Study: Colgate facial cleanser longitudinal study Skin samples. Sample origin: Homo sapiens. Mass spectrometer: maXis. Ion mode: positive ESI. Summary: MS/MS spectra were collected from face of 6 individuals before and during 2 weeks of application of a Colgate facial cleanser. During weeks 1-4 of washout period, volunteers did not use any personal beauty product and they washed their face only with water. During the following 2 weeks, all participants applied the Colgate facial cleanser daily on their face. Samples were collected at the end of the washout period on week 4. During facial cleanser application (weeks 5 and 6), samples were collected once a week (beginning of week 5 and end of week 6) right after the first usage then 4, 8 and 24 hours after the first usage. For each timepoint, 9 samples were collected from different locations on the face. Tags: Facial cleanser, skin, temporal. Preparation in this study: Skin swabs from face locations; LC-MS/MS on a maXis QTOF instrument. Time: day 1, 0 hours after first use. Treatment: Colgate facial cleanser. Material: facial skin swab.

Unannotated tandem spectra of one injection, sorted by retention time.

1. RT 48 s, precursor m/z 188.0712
mz 86.1015 I 0.03; mz 99.0807 I 0.03; mz 132.1044 I 0.05; mz 143.1170 I 0.08; mz 144.0823 I 0.06; mz 144.1068 I 0.05; mz 146.0626 I 0.21; mz 147.0627 I 0.06; mz 170.0676 I 0.04; mz 188.0723 I 1.00

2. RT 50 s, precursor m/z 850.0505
mz 228.9398 I 0.08; mz 248.9107 I 0.09; mz 319.9344 I 0.09; mz 523.9522 I 0.11; mz 563.9672 I 0.12; mz 675.9694 I 0.12; mz 676.0211 I 0.14; mz 807.9999 I 1.00; mz 809.0114 I 0.22; mz 850.0537 I 0.55

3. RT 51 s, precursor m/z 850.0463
mz 319.9433 I 0.07; mz 348.9720 I 0.06; mz 389.9312 I 0.06; mz 563.9666 I 0.17; mz 675.9883 I 0.11; mz 690.9585 I 0.05; mz 808.0114 I 1.00; mz 809.0037 I 0.18; mz 809.9769 I 0.07; mz 850.0469 I 0.43

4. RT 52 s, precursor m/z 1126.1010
mz 159.0928 I 0.04; mz 188.0718 I 0.47; mz 189.0719 I 0.08; mz 203.1357 I 0.05; mz 205.0995 I 1.00; mz 206.1020 I 0.13; mz 250.9105 I 0.04; mz 593.3251 I 0.03; mz 922.0203 I 0.21; mz 923.0255 I 0.07

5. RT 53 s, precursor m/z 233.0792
mz 179.0714 I 0.17; mz 188.1460 I 0.09; mz 199.0996 I 0.10; mz 211.0121 I 0.09; mz 217.0516 I 0.04; mz 217.1103 I 0.28; mz 233.0831 I 1.00

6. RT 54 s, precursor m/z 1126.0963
mz 117.0691 I 0.04; mz 144.0860 I 0.04; mz 188.0711 I 0.94; mz 189.0684 I 0.06; mz 205.0972 I 1.00; mz 206.1028 I 0.18; mz 677.9661 I 0.06; mz 789.9831 I 0.06; mz 922.0153 I 0.40; mz 923.0472 I 0.06

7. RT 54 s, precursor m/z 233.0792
mz 173.0775 I 0.24; mz 185.1639 I 0.26; mz 197.0784 I 0.17; mz 199.0988 I 0.31; mz 207.0410 I 0.20; mz 211.9727 I 0.19; mz 215.0697 I 0.23; mz 221.0058 I 0.33; mz 231.1682 I 0.20; mz 233.0806 I 1.00

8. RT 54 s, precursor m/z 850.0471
mz 245.9355 I 0.05; mz 329.9819 I 0.07; mz 364.0577 I 0.05; mz 452.9717 I 0.05; mz 543.9465 I 0.07; mz 563.9586 I 0.08; mz 675.9811 I 0.09; mz 808.0001 I 1.00; mz 808.9991 I 0.18; mz 850.0458 I 0.34

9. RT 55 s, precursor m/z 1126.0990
mz 159.0998 I 0.03; mz 188.0717 I 0.42; mz 189.0739 I 0.06; mz 203.1383 I 0.05; mz 205.0988 I 1.00; mz 206.0995 I 0.16; mz 296.0146 I 0.03; mz 789.9933 I 0.02; mz 922.0076 I 0.26; mz 923.0258 I 0.07

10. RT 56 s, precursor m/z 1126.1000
mz 146.0588 I 0.04; mz 188.0701 I 0.32; mz 189.0721 I 0.06; mz 205.0970 I 1.00; mz 206.1034 I 0.09; mz 922.0147 I 0.15; mz 923.0152 I 0.04

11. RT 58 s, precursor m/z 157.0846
mz 96.0460 I 0.26; mz 106.9919 I 0.43; mz 110.0723 I 0.30; mz 111.1168 I 0.20; mz 157.0843 I 1.00

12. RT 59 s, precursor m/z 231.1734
mz 86.0966 I 0.16; mz 105.0366 I 0.22; mz 117.0737 I 0.27; mz 153.1015 I 0.29; mz 188.1243 I 0.26; mz 212.1101 I 0.18; mz 213.1105 I 0.14; mz 219.0277 I 0.16; mz 229.1288 I 0.27; mz 231.1707 I 1.00

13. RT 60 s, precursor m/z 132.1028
mz 86.0968 I 0.18; mz 113.9594 I 0.04; mz 116.0683 I 0.15; mz 132.1039 I 1.00

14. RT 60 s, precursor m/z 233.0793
mz 86.0953 I 0.10; mz 93.0717 I 0.08; mz 155.0678 I 0.10; mz 156.0800 I 0.05; mz 185.0895 I 0.08; mz 186.0448 I 0.07; mz 217.1456 I 0.07; mz 228.0950 I 0.09; mz 233.0760 I 1.00

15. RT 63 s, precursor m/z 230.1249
mz 83.0504 I 0.13; mz 84.0484 I 0.23; mz 85.1025 I 0.15; mz 105.0361 I 0.18; mz 116.0730 I 0.51; mz 118.0864 I 0.32; mz 119.0924 I 0.13; mz 183.1121 I 1.00; mz 211.1009 I 0.13; mz 213.1617 I 0.17

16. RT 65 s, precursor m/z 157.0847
mz 99.0452 I 0.24; mz 125.0003 I 0.47; mz 139.0715 I 0.19; mz 139.1149 I 0.21; mz 157.0837 I 1.00

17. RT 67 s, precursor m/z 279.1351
mz 119.0514 I 0.43; mz 136.0750 I 1.00; mz 175.0863 I 0.42; mz 195.1056 I 0.33; mz 203.1824 I 0.42; mz 207.1038 I 0.39; mz 235.1416 I 0.36; mz 243.1524 I 0.36; mz 263.0955 I 0.32; mz 267.0877 I 0.31

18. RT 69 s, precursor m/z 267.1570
mz 95.0861 I 0.08; mz 110.0730 I 0.12; mz 120.0618 I 0.11; mz 133.0982 I 0.08; mz 186.0899 I 0.08; mz 203.1213 I 0.10; mz 222.1103 I 0.11; mz 232.1426 I 0.08; mz 250.1022 I 0.11; mz 267.1549 I 1.00

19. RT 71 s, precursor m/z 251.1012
mz 167.9462 I 0.24; mz 172.0890 I 0.24; mz 183.0938 I 0.19; mz 189.0734 I 0.28; mz 209.0168 I 0.24; mz 232.1339 I 0.28; mz 233.0833 I 0.19; mz 249.0515 I 0.31; mz 249.1439 I 0.39; mz 251.0973 I 1.00

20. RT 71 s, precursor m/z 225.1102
mz 111.1124 I 0.08; mz 113.0575 I 0.14; mz 113.9630 I 0.10; mz 135.1190 I 0.13; mz 149.0931 I 0.12; mz 182.9830 I 0.12; mz 185.0919 I 0.11; mz 207.0918 I 0.13; mz 207.1329 I 0.09; mz 225.1122 I 1.00

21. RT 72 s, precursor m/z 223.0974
mz 166.0895 I 1.00; mz 167.0875 I 0.50; mz 174.0788 I 0.50; mz 176.1202 I 0.51; mz 177.1046 I 0.40; mz 188.0686 I 0.41; mz 207.1479 I 0.33; mz 209.0115 I 0.48

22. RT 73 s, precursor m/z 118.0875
mz 91.0555 I 0.39; mz 92.9487 I 0.23; mz 106.9902 I 0.31; mz 118.0881 I 1.00

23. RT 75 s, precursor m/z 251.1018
mz 129.0928 I 0.24; mz 183.0270 I 0.19; mz 188.0768 I 0.25; mz 197.1097 I 0.12; mz 206.0693 I 0.16; mz 209.1566 I 0.17; mz 233.1600 I 0.17; mz 235.1101 I 0.28; mz 245.1028 I 0.14; mz 251.1028 I 1.00

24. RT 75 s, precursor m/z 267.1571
mz 109.1036 I 0.28; mz 185.1323 I 0.30; mz 191.0939 I 0.18; mz 191.1795 I 0.25; mz 201.1785 I 0.17; mz 227.0256 I 0.22; mz 228.0943 I 0.23; mz 231.2140 I 0.17; mz 249.0231 I 0.20; mz 267.1550 I 1.00

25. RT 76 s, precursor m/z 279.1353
mz 116.0722 I 1.00; mz 119.0532 I 0.70; mz 120.0789 I 0.60; mz 136.0726 I 0.87; mz 170.1223 I 0.85; mz 201.1150 I 0.71; mz 232.0617 I 0.59; mz 233.1224 I 0.63; mz 262.0984 I 0.66; mz 277.1902 I 0.67

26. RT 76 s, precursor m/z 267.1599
mz 119.9763 I 0.76; mz 120.0772 I 0.56; mz 125.1276 I 0.54; mz 166.0917 I 0.80; mz 178.0925 I 0.71; mz 183.1014 I 1.00; mz 209.1172 I 0.53; mz 209.1932 I 0.80; mz 225.0025 I 0.53; mz 249.1536 I 0.86

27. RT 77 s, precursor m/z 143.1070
mz 99.9466 I 0.18; mz 102.0152 I 0.28; mz 107.0909 I 0.14; mz 125.0944 I 1.00; mz 125.9872 I 0.22; mz 126.0953 I 0.13; mz 127.8996 I 0.09; mz 143.1049 I 0.98

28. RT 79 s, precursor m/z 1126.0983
mz 188.0701 I 0.38; mz 189.0721 I 0.04; mz 205.0972 I 1.00; mz 206.0990 I 0.12; mz 922.0100 I 0.21; mz 923.0002 I 0.04

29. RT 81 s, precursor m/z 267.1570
mz 119.0854 I 0.14; mz 150.1357 I 0.20; mz 159.0136 I 0.15; mz 166.0902 I 0.27; mz 173.1000 I 0.20; mz 206.1064 I 0.16; mz 209.1881 I 0.20; mz 245.9672 I 0.14; mz 249.0772 I 0.10; mz 267.1532 I 1.00

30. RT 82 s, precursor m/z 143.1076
mz 97.1033 I 0.10; mz 113.9643 I 0.15; mz 124.0395 I 0.03; mz 125.0630 I 0.12; mz 126.0987 I 0.12; mz 128.0533 I 0.23; mz 143.1094 I 1.00

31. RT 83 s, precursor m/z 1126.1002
mz 188.0719 I 0.36; mz 189.0731 I 0.05; mz 205.0976 I 1.00; mz 206.1028 I 0.12; mz 922.0104 I 0.29; mz 923.0119 I 0.04

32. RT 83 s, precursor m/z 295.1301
mz 120.0861 I 0.21; mz 121.0836 I 0.18; mz 123.0788 I 0.14; mz 166.0890 I 1.00; mz 183.1068 I 0.19; mz 187.0856 I 0.17; mz 276.1334 I 0.14; mz 277.1142 I 0.15; mz 277.1347 I 0.16; mz 295.1318 I 0.87

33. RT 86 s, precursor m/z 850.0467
mz 236.9549 I 0.10; mz 289.9926 I 0.07; mz 319.9458 I 0.07; mz 339.9560 I 0.06; mz 563.9757 I 0.09; mz 630.0308 I 0.06; mz 675.9793 I 0.14; mz 807.9995 I 1.00; mz 809.0035 I 0.29; mz 850.0552 I 0.55

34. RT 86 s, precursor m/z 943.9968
mz 210.0484 I 0.05; mz 318.8197 I 0.04; mz 459.0453 I 0.07; mz 468.8861 I 0.05; mz 501.1213 I 0.05; mz 583.2211 I 0.06; mz 698.0798 I 0.03; mz 741.2197 I 0.03; mz 910.0505 I 0.05; mz 943.9981 I 1.00

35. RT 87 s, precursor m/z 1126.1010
mz 159.0922 I 0.04; mz 167.9332 I 0.04; mz 188.0710 I 0.69; mz 189.0738 I 0.12; mz 205.0976 I 1.00; mz 206.1004 I 0.22; mz 207.1072 I 0.06; mz 677.9705 I 0.04; mz 922.0112 I 0.52; mz 923.0253 I 0.05

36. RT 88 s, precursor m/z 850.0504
mz 236.9685 I 0.07; mz 245.9355 I 0.13; mz 299.9260 I 0.07; mz 460.9829 I 0.06; mz 543.9432 I 0.08; mz 675.9824 I 0.12; mz 676.9850 I 0.09; mz 807.9992 I 1.00; mz 808.9857 I 0.22; mz 850.0493 I 0.38

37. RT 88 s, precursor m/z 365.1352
mz 163.0683 I 0.09; mz 167.0720 I 0.16; mz 169.0775 I 0.14; mz 188.0706 I 0.09; mz 252.0948 I 0.10; mz 303.2367 I 0.09; mz 311.1853 I 0.09; mz 337.1926 I 0.10; mz 347.2654 I 0.09; mz 365.1401 I 1.00

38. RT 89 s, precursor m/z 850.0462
mz 299.9327 I 0.10; mz 320.9188 I 0.06; mz 391.9350 I 0.07; mz 543.9546 I 0.06; mz 586.7652 I 0.06; mz 655.9744 I 0.13; mz 675.9949 I 0.14; mz 808.0004 I 1.00; mz 809.0118 I 0.24; mz 850.0568 I 0.44

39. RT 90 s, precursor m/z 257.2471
mz 95.0463 I 0.72; mz 97.1029 I 1.00; mz 123.1179 I 0.70; mz 145.1227 I 0.71; mz 163.0721 I 0.73; mz 163.0883 I 0.90; mz 173.1477 I 0.78; mz 184.1763 I 0.86; mz 199.1731 I 0.92; mz 237.0464 I 0.94

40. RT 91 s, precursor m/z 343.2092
mz 86.0957 I 0.12; mz 105.0369 I 0.10; mz 147.0687 I 0.11; mz 163.0778 I 0.42; mz 181.0825 I 0.11; mz 183.0999 I 1.00; mz 184.1039 I 0.20; mz 231.0995 I 0.10; mz 258.8963 I 0.09; mz 341.2603 I 0.11

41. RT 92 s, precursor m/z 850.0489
mz 216.9626 I 0.05; mz 256.9651 I 0.04; mz 359.9486 I 0.07; mz 543.9676 I 0.07; mz 635.9659 I 0.07; mz 675.9811 I 0.15; mz 676.9830 I 0.05; mz 808.0030 I 1.00; mz 809.0114 I 0.18; mz 850.0518 I 0.30

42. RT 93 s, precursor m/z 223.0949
mz 95.0488 I 0.24; mz 127.1468 I 0.23; mz 163.0711 I 0.19; mz 181.0528 I 0.31; mz 182.9871 I 0.17; mz 183.0988 I 0.38; mz 189.1622 I 0.14; mz 200.9802 I 0.26; mz 204.0672 I 0.17; mz 223.0964 I 1.00

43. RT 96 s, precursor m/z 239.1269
mz 108.0864 I 0.52; mz 109.1057 I 0.41; mz 152.0730 I 0.25; mz 165.1635 I 0.31; mz 177.1163 I 0.29; mz 178.9107 I 0.40; mz 181.1583 I 0.23; mz 221.1214 I 0.28; mz 227.1104 I 0.25; mz 239.1248 I 1.00

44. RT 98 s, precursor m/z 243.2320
mz 117.0892 I 0.50; mz 123.1177 I 0.63; mz 137.0593 I 0.64; mz 148.1200 I 0.60; mz 165.0141 I 0.16; mz 183.0988 I 1.00; mz 207.1395 I 0.69; mz 213.9784 I 0.57; mz 217.0786 I 0.71; mz 225.0467 I 0.50

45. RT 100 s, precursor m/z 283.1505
mz 114.0709 I 0.29; mz 153.0691 I 0.23; mz 205.1915 I 0.23; mz 243.2305 I 0.33; mz 247.1412 I 0.31; mz 266.2505 I 0.25; mz 267.1300 I 0.23; mz 267.1720 I 0.23; mz 281.1595 I 0.30; mz 283.1541 I 1.00

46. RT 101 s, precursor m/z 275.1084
mz 85.0417 I 0.12; mz 97.0606 I 0.08; mz 124.0851 I 0.14; mz 131.0757 I 0.11; mz 139.0367 I 0.10; mz 179.1083 I 0.08; mz 211.1055 I 0.08; mz 241.0855 I 0.16; mz 257.2531 I 0.23; mz 275.1119 I 1.00

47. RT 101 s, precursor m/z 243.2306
mz 85.1062 I 0.22; mz 86.0969 I 0.19; mz 105.0300 I 0.14; mz 107.0865 I 0.19; mz 125.0938 I 0.18; mz 183.1078 I 0.13; mz 198.1110 I 0.15; mz 207.1349 I 0.18; mz 225.1015 I 0.16; mz 243.2314 I 1.00

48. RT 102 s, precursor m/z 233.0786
mz 132.1036 I 1.00; mz 139.1062 I 0.84; mz 173.9770 I 0.44; mz 214.0179 I 0.70; mz 216.8448 I 0.38

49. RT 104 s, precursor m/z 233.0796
mz 128.0143 I 0.09; mz 155.0720 I 0.10; mz 171.1155 I 0.14; mz 177.0936 I 0.05; mz 179.1050 I 0.16; mz 205.0383 I 0.11; mz 215.0911 I 0.07; mz 233.0803 I 1.00

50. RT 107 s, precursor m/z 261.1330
mz 132.1002 I 0.09; mz 137.0938 I 0.09; mz 179.0636 I 0.08; mz 179.1395 I 0.08; mz 203.9878 I 0.10; mz 205.1898 I 0.09; mz 215.0488 I 0.10; mz 227.0911 I 0.10; mz 243.2279 I 0.08; mz 261.1300 I 1.00

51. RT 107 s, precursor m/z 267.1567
mz 105.0730 I 0.18; mz 121.1073 I 0.16; mz 129.1086 I 0.17; mz 154.9905 I 0.19; mz 161.9953 I 0.16; mz 179.1103 I 0.41; mz 222.1246 I 0.17; mz 225.1168 I 0.18; mz 226.1185 I 0.19; mz 267.1539 I 1.00

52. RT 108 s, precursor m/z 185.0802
mz 84.9596 I 0.15; mz 85.0681 I 0.12; mz 113.0990 I 0.08; mz 141.0650 I 0.12; mz 153.0508 I 0.10; mz 160.9712 I 0.08; mz 163.1131 I 0.16; mz 167.1051 I 0.11; mz 168.1096 I 0.12; mz 185.0829 I 1.00

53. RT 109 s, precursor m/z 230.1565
mz 97.9908 I 0.17; mz 103.0757 I 0.26; mz 114.0671 I 0.15; mz 116.0728 I 1.00; mz 153.0553 I 0.14; mz 155.0843 I 0.21; mz 164.0216 I 0.13; mz 193.1332 I 0.15; mz 195.1087 I 0.19; mz 203.0564 I 0.19

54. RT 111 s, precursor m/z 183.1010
mz 95.0879 I 0.15; mz 123.0853 I 0.08; mz 125.0636 I 0.13; mz 131.9762 I 0.09; mz 133.9897 I 0.09; mz 140.9585 I 0.08; mz 143.9610 I 0.09; mz 159.9714 I 0.19; mz 169.0999 I 0.08; mz 183.0994 I 1.00

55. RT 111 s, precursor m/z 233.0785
mz 121.0979 I 0.70; mz 161.1418 I 0.39; mz 209.1250 I 1.00; mz 214.1020 I 0.58

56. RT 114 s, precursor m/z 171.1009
mz 108.0930 I 0.08; mz 110.0650 I 0.08; mz 125.0173 I 0.09; mz 125.9918 I 0.09; mz 153.0947 I 0.18; mz 153.1296 I 0.07; mz 171.0991 I 1.00

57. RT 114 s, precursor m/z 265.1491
mz 93.0740 I 0.14; mz 115.0914 I 0.18; mz 123.0461 I 0.24; mz 145.1004 I 0.20; mz 234.1364 I 0.27; mz 246.0770 I 0.20; mz 247.1361 I 0.24; mz 249.1521 I 0.18; mz 263.1308 I 0.15; mz 265.1472 I 1.00

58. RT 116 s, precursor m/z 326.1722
mz 95.0633 I 0.08; mz 133.0880 I 0.06; mz 152.0769 I 0.05; mz 237.1977 I 0.05; mz 268.9832 I 0.08; mz 273.0713 I 0.05; mz 280.1653 I 0.77; mz 284.9402 I 0.07; mz 297.1503 I 0.06; mz 326.1703 I 1.00

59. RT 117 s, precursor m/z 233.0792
mz 186.0848 I 0.11; mz 233.0784 I 1.00

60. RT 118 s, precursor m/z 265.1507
mz 121.0843 I 0.12; mz 170.0770 I 0.11; mz 171.1206 I 0.14; mz 217.0611 I 0.15; mz 217.1249 I 0.11; mz 219.1430 I 0.11; mz 243.0745 I 0.26; mz 247.2165 I 0.14; mz 249.1387 I 0.12; mz 265.1514 I 1.00
